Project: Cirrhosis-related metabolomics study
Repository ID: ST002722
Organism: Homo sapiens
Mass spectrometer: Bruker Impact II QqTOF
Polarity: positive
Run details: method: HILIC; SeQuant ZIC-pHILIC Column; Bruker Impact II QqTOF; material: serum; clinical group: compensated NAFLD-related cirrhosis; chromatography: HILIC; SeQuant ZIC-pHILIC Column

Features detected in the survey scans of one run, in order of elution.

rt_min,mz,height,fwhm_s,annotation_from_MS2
2.02,690.482,1.5e4,30,
2.02,492.317,1.4e4,24,
2.02,734.507,1.3e4,24,
2.02,618.435,1.0e4,17,C29H64NO12+
2.02,662.462,9.4e3,20,
2.02,763.528,9.4e3,21,
2.02,603.421,9.2e3,18,
2.02,749.511,8.1e3,18,
2.02,822.566,6.5e3,27,
2.02,545.378,6.2e3,18,
2.02,683.977,6.1e3,20,
2.02,785.543,5.6e3,24,
2.02,735.007,5.4e3,20,
2.02,814.562,5.0e3,24,
2.02,428.319,4.6e3,18,
2.02,501.354,4.4e3,15,
2.02,866.596,4.3e3,20,
2.02,523.367,4.3e3,21,
2.02,829.566,4.2e3,21,
2.02,612.426,3.7e3,20,
2.02,828.576,3.7e3,30,
2.02,843.583,3.5e3,24,
2.02,611.423,3.5e3,27,
2.02,479.341,3.5e3,20,
2.02,627.105,3.4e3,18,
2.02,750.018,3.4e3,20,
2.02,457.325,3.4e3,24,
2.02,858.590,3.3e3,15,
2.02,578.403,3.2e3,21,
2.02,617.098,3.2e3,12,
2.02,646.782,3.1e3,12,
2.02,583.078,3.1e3,12,
2.02,597.751,3.0e3,12,
2.02,923.638,2.9e3,27,
2.02,996.698,2.8e3,17,
2.02,632.108,2.8e3,15,
2.02,602.759,2.8e3,15,
2.02,573.736,2.8e3,15,
2.02,475.291,2.8e3,51,
2.02,872.603,2.7e3,20,
2.02,636.445,2.7e3,30,
2.02,435.311,2.7e3,18,
2.02,851.094,2.6e3,12,
2.02,554.389,2.6e3,20,
2.02,641.448,2.5e3,17,
2.07,604.424,1.0e4,21,
2.07,560.397,9.5e3,21,
2.07,648.450,9.0e3,21,
2.07,706.489,8.4e3,24,
2.07,516.370,8.0e3,21,
2.07,750.518,7.4e3,27,
2.07,464.285,6.4e3,21,
2.07,478.301,6.3e3,21,
2.07,821.569,6.2e3,27,
2.07,472.346,6.2e3,12,
2.07,807.555,6.1e3,30,
2.07,794.543,5.3e3,18,
2.07,656.455,4.4e3,21,
2.07,852.586,4.0e3,24,
2.07,567.395,3.9e3,24,
2.07,838.573,3.6e3,24,
2.07,384.295,3.4e3,15,
2.07,835.584,3.3e3,45,
2.07,910.628,3.2e3,17,
2.07,647.950,3.2e3,17,
2.07,765.533,3.1e3,33,
2.07,661.127,3.1e3,15,
2.07,675.801,3.0e3,15,
2.07,743.515,2.9e3,30,
2.07,651.124,2.9e3,15,
2.07,809.563,2.8e3,36,
2.07,671.131,2.7e3,18,
2.12,458.331,1.1e4,21,
2.12,502.358,1.0e4,21,C23H52NO10+
2.12,546.383,9.8e3,21,
2.12,590.410,8.7e3,21,C27H60NO12+
2.12,692.478,8.3e3,24,
2.12,634.436,8.2e3,21,
2.12,414.305,8.1e3,21,
2.12,678.463,6.6e3,21,
2.12,547.348,6.1e3,21,
2.12,287.185,5.9e3,15,
2.12,780.532,5.0e3,15,
2.12,315.216,4.7e3,15,
2.12,370.280,4.6e3,15,
2.12,865.597,3.9e3,30,
2.12,714.493,3.9e3,24,
2.12,724.501,3.7e3,42,
2.12,494.343,3.5e3,24,
2.12,666.461,3.3e3,33,
2.12,450.269,3.3e3,21,
2.12,436.253,3.1e3,15,
2.12,529.339,3.1e3,18,
2.12,585.271,3.1e3,21,
2.12,637.109,3.1e3,15,
2.12,879.611,3.0e3,27,
2.12,754.523,3.0e3,27,
2.12,779.039,3.0e3,24,
2.12,705.154,2.9e3,18,
2.12,686.476,2.8e3,33,
